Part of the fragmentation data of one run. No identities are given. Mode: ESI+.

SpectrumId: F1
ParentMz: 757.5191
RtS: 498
peaks:
  99.0790: 3
  117.0909: 13
  137.0587: 4
  147.0809: 3
  157.0876: 3
  175.1307: 7
  195.0599: 3
  203.0310: 3
  215.1485: 3
  231.1560: 3
  242.9320: 3
  244.1691: 3
  246.0003: 3
  251.0921: 3
  325.2520: 3
  389.2488: 3
  467.3284: 3
  622.4207: 4
  679.4627: 5
  737.5010: 3
  755.5496: 3
  757.5212: 100

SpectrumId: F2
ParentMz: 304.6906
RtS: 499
peaks:
  74.9883: 17
  89.0280: 23
  102.0914: 18
  108.9833: 19
  116.0550: 18
  116.9717: 100
  125.1392: 19
  125.9753: 19
  128.9596: 17
  139.9872: 63
  141.9799: 18
  148.1268: 18
  155.9995: 25
  157.0643: 17
  161.1013: 18
  162.9053: 19
  192.1983: 19
  193.8712: 20
  201.1638: 19
  225.1130: 17
  234.0042: 18
  279.0350: 17

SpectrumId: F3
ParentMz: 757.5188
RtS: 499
peaks:
  99.0451: 2
  115.0758: 5
  117.0903: 3
  132.0880: 2
  168.8306: 2
  184.0747: 3
  186.1268: 3
  197.1156: 2
  244.1663: 2
  273.1807: 3
  277.1735: 2
  327.1337: 2
  333.0527: 2
  396.2160: 2
  409.3377: 2
  481.7409: 2
  503.3083: 2
  525.3374: 2
  693.5945: 2
  719.4893: 2
  754.5755: 3
  757.5176: 100

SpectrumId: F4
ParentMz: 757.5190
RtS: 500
peaks:
  99.0796: 6
  101.0956: 9
  115.0767: 4
  117.0921: 4
  149.1310: 4
  163.0769: 5
  166.1246: 5
  175.1371: 10
  186.1250: 4
  187.1111: 4
  189.1636: 5
  193.0211: 4
  194.0932: 4
  228.8954: 4
  235.1323: 4
  302.0349: 4
  348.0147: 4
  359.0331: 4
  439.0940: 5
  467.7884: 4
  737.4073: 4
  757.5189: 100

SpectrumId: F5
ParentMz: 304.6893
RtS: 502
peaks:
  85.0788: 14
  91.0357: 13
  95.0831: 16
  113.0606: 14
  116.9708: 34
  118.9670: 19
  139.9889: 100
  141.9829: 56
  150.9616: 13
  157.0882: 13
  169.0150: 14
  187.1133: 23
  191.1076: 12
  193.8742: 13
  217.9038: 12
  245.8747: 21
  247.8739: 14
  252.9153: 13
  258.9019: 15
  262.9164: 18
  279.9081: 16
  288.2042: 25

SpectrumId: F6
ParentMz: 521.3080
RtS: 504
peaks:
  103.9550: 7
  115.9623: 6
  140.0453: 6
  140.0680: 6
  165.0646: 6
  167.0579: 7
  201.1314: 7
  211.8192: 8
  223.0950: 10
  226.8663: 7
  242.1266: 8
  264.2473: 7
  280.0336: 6
  312.8167: 6
  338.8279: 6
  343.1737: 6
  346.8092: 6
  381.1898: 7
  389.2423: 8
  489.2069: 8
  519.3973: 8
  521.3107: 100

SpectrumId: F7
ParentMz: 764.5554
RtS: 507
peaks:
  77.0610: 11
  79.0636: 30
  82.0652: 11
  87.0412: 19
  99.0815: 42
  101.0957: 28
  108.0843: 85
  115.0751: 55
  117.0910: 77
  137.1061: 50
  157.1237: 22
  159.1398: 11
  166.1284: 53
  173.1213: 12
  175.1342: 100
  195.8032: 11
  233.1754: 36
  291.2150: 21
  309.2303: 15
  331.2076: 13
  367.2779: 27
  764.5455: 17

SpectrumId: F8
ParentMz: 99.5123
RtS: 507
peaks:
  78.9997: 15
  83.9383: 7
  84.0264: 4
  84.9485: 7
  88.0040: 77
  88.9984: 11
  97.0102: 100
  97.0940: 8
  98.0050: 25

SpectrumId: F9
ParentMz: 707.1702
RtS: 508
peaks:
  83.0842: 11
  155.1090: 7
  169.1012: 10
  179.1488: 7
  207.0349: 12
  215.1781: 7
  225.0449: 22
  227.0456: 12
  253.1910: 7
  267.0009: 7
  267.0930: 7
  299.0625: 16
  361.2372: 10
  364.2260: 7
  373.1053: 7
  374.0924: 7
  430.0875: 7
  673.5428: 9
  674.6590: 8
  703.4781: 8
  703.5047: 7
  707.1711: 100

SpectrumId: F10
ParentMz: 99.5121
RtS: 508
peaks:
  78.9947: 8
  88.0042: 100
  88.9999: 25
  97.0112: 82
  97.0413: 6
  98.0075: 18

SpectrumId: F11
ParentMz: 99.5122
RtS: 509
peaks:
  78.9984: 15
  88.0040: 58
  89.0022: 20
  97.0089: 100
  98.0062: 16

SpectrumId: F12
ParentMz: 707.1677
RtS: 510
peaks:
  181.8000: 8
  189.1090: 8
  223.0568: 16
  225.0490: 9
  226.0411: 20
  227.0488: 8
  266.9957: 8
  268.9979: 12
  285.0142: 8
  297.0821: 7
  343.0164: 9
  355.0668: 8
  365.1388: 16
  371.1019: 10
  372.1033: 8
  373.1029: 27
  429.0873: 10
  431.0898: 12
  446.1375: 8
  579.9938: 18
  622.0258: 8
  707.1647: 100

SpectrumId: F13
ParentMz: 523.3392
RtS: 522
peaks:
  76.9322: 5
  117.9556: 4
  121.0622: 5
  123.1226: 6
  152.8365: 4
  161.0790: 4
  184.9254: 4
  190.9008: 4
  193.0839: 7
  198.0084: 5
  284.0318: 4
  313.2784: 4
  315.1311: 4
  323.0507: 4
  357.1434: 4
  363.1961: 6
  405.2576: 6
  412.7184: 5
  475.4174: 4
  520.1988: 5
  521.3097: 100
  523.3381: 94

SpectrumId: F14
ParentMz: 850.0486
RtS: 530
peaks:
  81.0298: 6
  185.9465: 4
  227.9279: 6
  245.9414: 9
  246.9236: 6
  248.9202: 6
  319.9387: 5
  337.0998: 5
  353.9546: 4
  451.9554: 6
  563.9623: 8
  583.9751: 4
  655.9732: 6
  675.9809: 18
  676.9846: 4
  693.9837: 3
  695.9868: 4
  808.0019: 100
  809.0089: 12
  846.0917: 4
  846.5804: 5
  850.0448: 12

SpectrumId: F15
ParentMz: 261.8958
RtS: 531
peaks:
  76.9328: 29
  116.9716: 92
  118.9703: 36
  119.9622: 32
  139.0796: 61
  151.1331: 48
  168.0615: 44
  183.9990: 53
  196.0028: 47
  210.8859: 79
  215.1078: 48
  230.8881: 43
  233.9045: 100
  237.8953: 34
  238.8910: 43
  244.1306: 57
  245.1392: 47
  251.9167: 83
  256.8896: 31
  258.0331: 36
  260.2099: 36
  261.8982: 35

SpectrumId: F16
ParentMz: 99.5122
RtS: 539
peaks:
  78.9986: 8
  83.9984: 8
  84.9430: 5
  85.9359: 7
  88.0035: 46
  88.9369: 4
  89.0014: 24
  97.0094: 100
  98.0072: 38

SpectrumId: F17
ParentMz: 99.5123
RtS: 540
peaks:
  88.0037: 44
  89.0011: 6
  91.0038: 7
  97.0095: 100
  98.0060: 7

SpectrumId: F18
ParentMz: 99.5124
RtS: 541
peaks:
  76.9324: 7
  88.0049: 33
  93.0013: 9
  97.0091: 100
  97.1010: 7
  97.1310: 7
  98.0027: 20

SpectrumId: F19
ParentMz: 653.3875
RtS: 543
peaks:
  111.0435: 4
  115.0759: 8
  117.0931: 4
  161.1313: 5
  171.0117: 6
  172.9836: 5
  175.1382: 5
  183.0592: 4
  184.0645: 5
  208.9142: 4
  264.2706: 8
  272.1587: 5
  282.2833: 6
  283.2686: 4
  337.1051: 35
  338.1089: 10
  365.1309: 5
  401.2282: 7
  540.4354: 4
  651.4457: 10
  651.5212: 7
  653.3887: 100

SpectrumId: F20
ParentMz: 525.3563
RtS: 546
peaks:
  99.0430: 7
  126.9847: 4
  147.1140: 4
  162.9711: 5
  167.0522: 4
  171.0473: 5
  183.0651: 5
  190.9010: 9
  221.0444: 4
  226.0430: 7
  226.8548: 4
  237.1088: 5
  261.1817: 6
  263.9016: 5
  299.0683: 4
  323.0176: 4
  377.1389: 4
  411.1867: 5
  515.0256: 6
  522.3177: 11
  523.3214: 11
  525.3557: 100

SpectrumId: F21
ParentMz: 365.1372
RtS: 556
peaks:
  93.0693: 7
  97.0660: 9
  115.9615: 8
  127.1134: 9
  137.0953: 6
  171.0956: 7
  179.1043: 8
  207.1362: 6
  227.0143: 8
  233.7920: 8
  243.0775: 6
  246.1661: 7
  261.0263: 9
  273.0695: 10
  278.1818: 8
  312.9315: 7
  323.7111: 8
  334.8218: 9
  336.8929: 7
  347.1665: 7
  351.2321: 8
  365.1407: 100

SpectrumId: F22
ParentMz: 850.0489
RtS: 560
peaks:
  227.9277: 4
  228.9125: 3
  245.9359: 5
  675.9822: 7
  808.0016: 100
  809.0081: 13
  846.6298: 3
  850.0491: 11

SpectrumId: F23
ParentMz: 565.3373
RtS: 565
peaks:
  79.0674: 5
  95.0890: 5
  109.0621: 6
  111.0893: 9
  123.0429: 9
  125.0648: 5
  186.0180: 5
  190.0769: 6
  199.1315: 5
  205.1079: 8
  227.0893: 6
  263.2355: 5
  264.2701: 43
  265.2723: 6
  282.2747: 27
  299.3098: 5
  310.3157: 11
  327.3335: 13
  526.4970: 6
  544.5072: 6
  546.5037: 5
  565.3367: 100

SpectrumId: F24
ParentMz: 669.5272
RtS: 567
peaks:
  76.9854: 2
  101.0653: 3
  123.0450: 2
  138.1355: 3
  147.9483: 2
  166.0587: 2
  190.1675: 2
  215.1494: 3
  223.0632: 3
  225.0441: 3
  227.2012: 3
  285.0098: 3
  299.0652: 4
  309.1807: 3
  338.1206: 3
  355.0646: 10
  359.0347: 3
  402.9555: 2
  430.0896: 3
  621.4121: 2
  667.4359: 3
  669.5266: 100

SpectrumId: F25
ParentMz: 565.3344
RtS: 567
peaks:
  111.0412: 5
  123.0816: 5
  126.0319: 5
  178.0518: 5
  186.9978: 5
  209.1389: 5
  215.1476: 5
  217.0296: 5
  228.1579: 5
  248.9297: 5
  262.2535: 13
  264.2669: 21
  282.2753: 15
  295.1949: 5
  299.3067: 6
  300.3260: 6
  309.3323: 5
  310.3131: 18
  365.3885: 6
  490.2340: 5
  563.3692: 5
  565.3366: 100

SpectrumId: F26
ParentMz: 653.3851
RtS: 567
peaks:
  83.0867: 8
  89.0581: 5
  95.0845: 7
  121.0619: 6
  123.0819: 4
  141.0574: 5
  171.0338: 4
  181.0830: 5
  231.1579: 5
  233.1906: 5
  237.1096: 10
  284.3042: 8
  287.1483: 6
  302.1450: 4
  331.2641: 6
  337.1081: 25
  338.1115: 14
  367.3705: 5
  650.4540: 5
  650.5367: 7
  651.5198: 5
  653.3876: 100

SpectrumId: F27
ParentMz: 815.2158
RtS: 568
peaks:
  149.0448: 29
  167.0556: 26
  207.0360: 18
  221.0807: 23
  225.0425: 38
  239.0929: 32
  240.1014: 12
  267.0015: 24
  281.0521: 25
  285.0114: 29
  299.0636: 53
  300.0642: 22
  301.0598: 17
  303.0217: 15
  355.0685: 100
  356.0717: 20
  357.0725: 18
  359.0256: 16
  418.9932: 15
  429.0922: 21
  503.1029: 12
  764.5264: 26

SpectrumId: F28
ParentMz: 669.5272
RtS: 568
peaks:
  83.0478: 4
  99.0797: 4
  137.1374: 3
  194.9974: 3
  221.0909: 3
  223.0623: 3
  225.0434: 3
  227.0443: 3
  239.1868: 3
  287.0230: 3
  299.0629: 4
  337.1022: 3
  342.9954: 3
  355.0803: 4
  357.0712: 3
  372.0997: 4
  387.2423: 3
  411.2517: 3
  429.0922: 4
  665.9532: 3
  667.5216: 4
  669.5291: 100

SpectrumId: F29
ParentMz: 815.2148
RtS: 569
peaks:
  117.0908: 13
  147.0673: 21
  149.0461: 22
  167.0551: 33
  221.0841: 13
  225.0424: 12
  239.0980: 22
  240.0990: 11
  266.9988: 20
  281.0538: 27
  285.0060: 11
  299.0640: 57
  300.0594: 10
  301.0632: 24
  344.9775: 13
  355.0714: 100
  356.0678: 13
  359.0262: 13
  373.0796: 11
  418.9955: 12
  429.0898: 15
  503.1043: 10

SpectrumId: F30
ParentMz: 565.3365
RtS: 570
peaks:
  95.0735: 3
  113.0582: 3
  121.0602: 3
  137.0560: 3
  163.1078: 3
  166.1308: 4
  170.0514: 4
  192.8570: 6
  250.2533: 6
  262.2574: 14
  280.2581: 4
  281.2907: 4
  282.2805: 8
  310.3107: 13
  311.1467: 3
  312.3392: 3
  315.1437: 4
  327.3424: 5
  544.5066: 4
  545.5225: 4
  563.5395: 6
  565.3344: 100

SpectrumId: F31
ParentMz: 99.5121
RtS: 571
peaks:
  78.9993: 19
  84.9926: 16
  88.0035: 48
  97.0085: 100
  98.0078: 33

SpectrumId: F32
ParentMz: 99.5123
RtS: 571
peaks:
  79.0001: 16
  88.0043: 61
  89.0005: 5
  97.0103: 100
  98.0001: 17

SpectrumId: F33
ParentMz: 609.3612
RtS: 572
peaks:
  87.0445: 13
  99.0820: 5
  101.0944: 6
  105.0674: 3
  108.0873: 19
  115.0712: 9
  117.0909: 45
  123.0816: 4
  137.1056: 11
  157.1247: 8
  173.1184: 6
  175.1345: 8
  193.1632: 4
  233.1745: 8
  369.1821: 4
  389.2490: 6
  425.2981: 5
  447.2903: 6
  483.3545: 4
  563.3761: 6
  607.4174: 3
  609.3599: 100

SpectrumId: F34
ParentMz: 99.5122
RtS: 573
peaks:
  83.9976: 9
  87.8740: 6
  88.0034: 47
  89.0029: 13
  93.0022: 9
  97.0102: 100
  98.0062: 18

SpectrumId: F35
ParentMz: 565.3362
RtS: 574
peaks:
  99.0449: 5
  100.0831: 3
  108.0872: 3
  135.1211: 3
  137.0538: 3
  137.0901: 3
  165.0887: 3
  262.2602: 7
  271.1145: 3
  280.2645: 7
  281.2803: 4
  282.2762: 8
  283.2840: 4
  310.3078: 12
  327.3433: 4
  337.1002: 3
  359.1671: 3
  373.0853: 3
  519.3264: 5
  544.4915: 4
  545.5257: 3
  565.3340: 100

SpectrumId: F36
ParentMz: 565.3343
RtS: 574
peaks:
  97.0669: 3
  102.0463: 3
  103.0390: 3
  132.1101: 4
  169.0840: 6
  200.8806: 3
  208.2389: 4
  253.1185: 4
  262.2640: 4
  271.1160: 5
  273.2815: 4
  279.2188: 4
  281.2965: 6
  282.2759: 10
  308.2872: 7
  310.3129: 14
  323.0087: 4
  423.2919: 3
  551.2467: 5
  563.3638: 3
  563.5673: 3
  565.3364: 100

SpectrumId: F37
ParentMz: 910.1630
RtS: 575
peaks:
  87.0418: 13
  99.0792: 34
  101.0956: 32
  108.0848: 35
  115.0771: 19
  117.0904: 75
  137.1063: 43
  157.1237: 36
  159.1406: 12
  166.1269: 45
  173.1220: 11
  175.1343: 100
  195.1508: 13
  204.1547: 30
  233.1752: 58
  262.1985: 12
  291.2177: 23
  292.2241: 11
  367.2768: 14
  425.3090: 16
  483.3441: 12
  599.4317: 10

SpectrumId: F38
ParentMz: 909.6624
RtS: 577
peaks:
  87.0423: 11
  99.0817: 36
  101.0587: 7
  101.0957: 18
  108.0866: 28
  115.0742: 34
  117.0915: 100
  118.0933: 10
  137.1051: 29
  157.1223: 13
  166.1282: 32
  175.1335: 62
  195.1491: 15
  204.1577: 14
  224.1704: 10
  231.1597: 10
  233.1760: 37
  234.1881: 9
  251.1864: 9
  291.2233: 15
  309.2300: 7
  773.5643: 7

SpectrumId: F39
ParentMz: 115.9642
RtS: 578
peaks:
  76.9326: 12
  92.9420: 9
  115.9642: 100

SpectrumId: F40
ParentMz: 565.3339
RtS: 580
peaks:
  79.0548: 3
  101.0590: 4
  137.0538: 5
  159.1203: 3
  179.1166: 3
  184.0693: 3
  188.0008: 3
  190.8995: 4
  261.2559: 3
  262.2225: 3
  282.2795: 14
  283.2817: 3
  296.1544: 3
  299.2948: 4
  310.3102: 11
  327.3427: 5
  330.7209: 4
  519.3318: 3
  562.5350: 3
  563.3777: 6
  563.5333: 4
  565.3336: 100

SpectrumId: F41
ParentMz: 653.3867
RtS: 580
peaks:
  92.0604: 3
  92.9454: 3
  117.0021: 4
  140.0501: 4
  181.0799: 5
  186.1300: 3
  210.0201: 3
  227.1308: 4
  266.2825: 5
  277.2156: 4
  282.2812: 4
  303.1343: 3
  331.1377: 5
  337.0734: 4
  337.1047: 16
  375.1615: 3
  389.0560: 4
  447.1230: 3
  632.6364: 3
  634.6424: 3
  651.4299: 3
  653.3892: 100

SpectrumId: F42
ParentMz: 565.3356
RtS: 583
peaks:
  93.0691: 6
  97.1000: 5
  121.0986: 8
  125.0951: 7
  125.1339: 5
  126.1377: 4
  135.1193: 9
  149.1327: 5
  153.1274: 4
  155.0056: 4
  199.1660: 4
  223.0594: 4
  235.1374: 5
  247.2484: 10
  263.2360: 5
  265.2523: 16
  281.3004: 12
  282.2791: 23
  283.2739: 10
  310.3074: 6
  493.2432: 4
  565.3365: 100

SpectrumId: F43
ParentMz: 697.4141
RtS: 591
peaks:
  107.0123: 4
  109.0657: 4
  132.1017: 6
  158.0219: 3
  163.1483: 3
  167.1125: 3
  182.9812: 3
  193.0152: 3
  237.1168: 4
  244.1279: 3
  271.1182: 4
  315.1387: 3
  315.1914: 3
  354.2057: 3
  369.1607: 4
  445.2975: 3
  469.2126: 4
  505.2305: 4
  612.6132: 3
  651.3981: 3
  695.5422: 6
  697.4152: 100

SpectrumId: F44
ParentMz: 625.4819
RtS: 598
peaks:
  99.0810: 14
  108.0861: 13
  121.0694: 8
  137.1061: 15
  190.8987: 13
  245.9122: 8
  248.9838: 11
  249.9505: 11
  287.9356: 8
  291.9425: 9
  307.9596: 9
  313.2804: 12
  352.9358: 10
  455.9965: 10
  540.0057: 21
  558.0170: 8
  622.0317: 69
  622.4276: 10
  622.6716: 14
  623.0323: 12
  623.4674: 10
  625.4807: 100

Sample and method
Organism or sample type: Homo sapiens
Acquired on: maXis
Study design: Fecal metabolomics of infants, comparing those who responded to rotavirus vaccine with those who did not. Stool extracts were profiled by untargeted LC-MS/MS alongside blanks and pooled QC samples.
Cesarean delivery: No
Material: stool
Treatment: antibiotic use: <6 months
Extract: 90% ethanol
Clinical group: rotavirus vaccine responder
Project: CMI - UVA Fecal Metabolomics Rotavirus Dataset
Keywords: CMI, GNPS, Fecal, Metabolomics
MassIVE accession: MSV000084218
